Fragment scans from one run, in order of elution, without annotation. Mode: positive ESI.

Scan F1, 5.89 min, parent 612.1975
- 223.067 Th / 141
- 267.001 Th / 120
- 281.049 Th / 436
- 297.081 Th / 118
- 341.016 Th / 131
- 355.071 Th / 707
- 357.077 Th / 97
- 371.103 Th / 475
- 429.087 Th / 350
- 500.234 Th / 144
- 503.108 Th / 106
- 505.112 Th / 79
- 595.145 Th / 97
- 612.197 Th / 999

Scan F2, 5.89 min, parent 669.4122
- 59.062 Th / 59
- 131.055 Th / 26
- 355.075 Th / 70
- 358.042 Th / 22
- 609.367 Th / 9
- 669.414 Th / 999

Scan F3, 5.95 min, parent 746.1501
- 59.063 Th / 90
- 223.061 Th / 78
- 281.051 Th / 102
- 297.077 Th / 43
- 355.064 Th / 74
- 400.981 Th / 100
- 415.037 Th / 236
- 431.070 Th / 115
- 489.051 Th / 291
- 505.092 Th / 46
- 534.976 Th / 41
- 639.070 Th / 75
- 729.122 Th / 166
- 746.148 Th / 999

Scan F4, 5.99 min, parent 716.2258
- 223.063 Th / 29
- 237.079 Th / 116
- 266.998 Th / 57
- 281.051 Th / 85
- 297.082 Th / 39
- 341.018 Th / 184
- 355.068 Th / 376
- 371.100 Th / 268
- 429.088 Th / 410
- 445.119 Th / 209
- 519.135 Th / 25
- 667.175 Th / 136
- 681.189 Th / 85
- 716.225 Th / 999

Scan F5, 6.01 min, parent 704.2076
- 207.030 Th / 30
- 223.063 Th / 79
- 225.058 Th / 13
- 266.999 Th / 81
- 281.050 Th / 104
- 297.085 Th / 42
- 341.018 Th / 103
- 355.068 Th / 400
- 371.101 Th / 452
- 373.104 Th / 13
- 429.085 Th / 112
- 445.118 Th / 194
- 519.136 Th / 14
- 704.207 Th / 999

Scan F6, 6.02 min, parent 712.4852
- 102.130 Th / 92
- 165.092 Th / 23
- 193.159 Th / 44
- 221.152 Th / 51
- 281.052 Th / 45
- 363.172 Th / 84
- 419.239 Th / 75
- 475.298 Th / 132
- 499.236 Th / 32
- 503.102 Th / 57
- 611.370 Th / 62
- 647.421 Th / 23
- 695.441 Th / 193
- 712.481 Th / 999

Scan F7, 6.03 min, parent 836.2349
- 281.046 Th / 179
- 341.023 Th / 225
- 355.068 Th / 999
- 371.100 Th / 346
- 415.039 Th / 127
- 429.084 Th / 325
- 429.100 Th / 110
- 445.127 Th / 191
- 475.010 Th / 120
- 489.068 Th / 151
- 563.085 Th / 202
- 577.133 Th / 163
- 785.128 Th / 111
- 801.155 Th / 476

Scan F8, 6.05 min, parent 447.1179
- 85.104 Th / 112
- 141.164 Th / 132
- 147.063 Th / 77
- 149.024 Th / 451
- 207.026 Th / 137
- 326.976 Th / 143
- 341.004 Th / 185
- 341.021 Th / 127
- 342.996 Th / 117
- 343.021 Th / 704
- 429.105 Th / 98
- 431.078 Th / 504
- 431.102 Th / 99
- 447.122 Th / 999

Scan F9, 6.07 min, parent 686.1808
- 207.032 Th / 74
- 223.063 Th / 169
- 266.999 Th / 157
- 281.051 Th / 317
- 297.082 Th / 146
- 341.018 Th / 65
- 355.069 Th / 999
- 371.100 Th / 780
- 373.080 Th / 68
- 429.088 Th / 183
- 447.096 Th / 32
- 669.151 Th / 59
- 686.180 Th / 600

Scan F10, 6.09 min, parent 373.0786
- 59.063 Th / 150
- 88.114 Th / 131
- 128.951 Th / 105
- 266.990 Th / 152
- 268.999 Th / 335
- 271.935 Th / 474
- 283.267 Th / 94
- 294.868 Th / 334
- 344.931 Th / 155
- 355.068 Th / 507
- 355.264 Th / 210
- 356.103 Th / 158
- 356.245 Th / 210
- 357.058 Th / 999

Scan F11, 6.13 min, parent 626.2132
- 207.033 Th / 53
- 223.063 Th / 161
- 266.998 Th / 153
- 281.050 Th / 218
- 297.081 Th / 71
- 341.016 Th / 189
- 355.069 Th / 696
- 371.101 Th / 880
- 429.086 Th / 157
- 445.120 Th / 307
- 503.101 Th / 18
- 519.134 Th / 45
- 626.213 Th / 999

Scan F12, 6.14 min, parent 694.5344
- 579.530 Th / 999
- 694.538 Th / 213

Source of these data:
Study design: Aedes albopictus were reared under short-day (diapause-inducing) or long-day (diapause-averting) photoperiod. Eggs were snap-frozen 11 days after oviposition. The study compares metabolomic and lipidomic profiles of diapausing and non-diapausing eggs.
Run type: standard
Method: QTOF positive mode
Material: lipid standards
Dataset: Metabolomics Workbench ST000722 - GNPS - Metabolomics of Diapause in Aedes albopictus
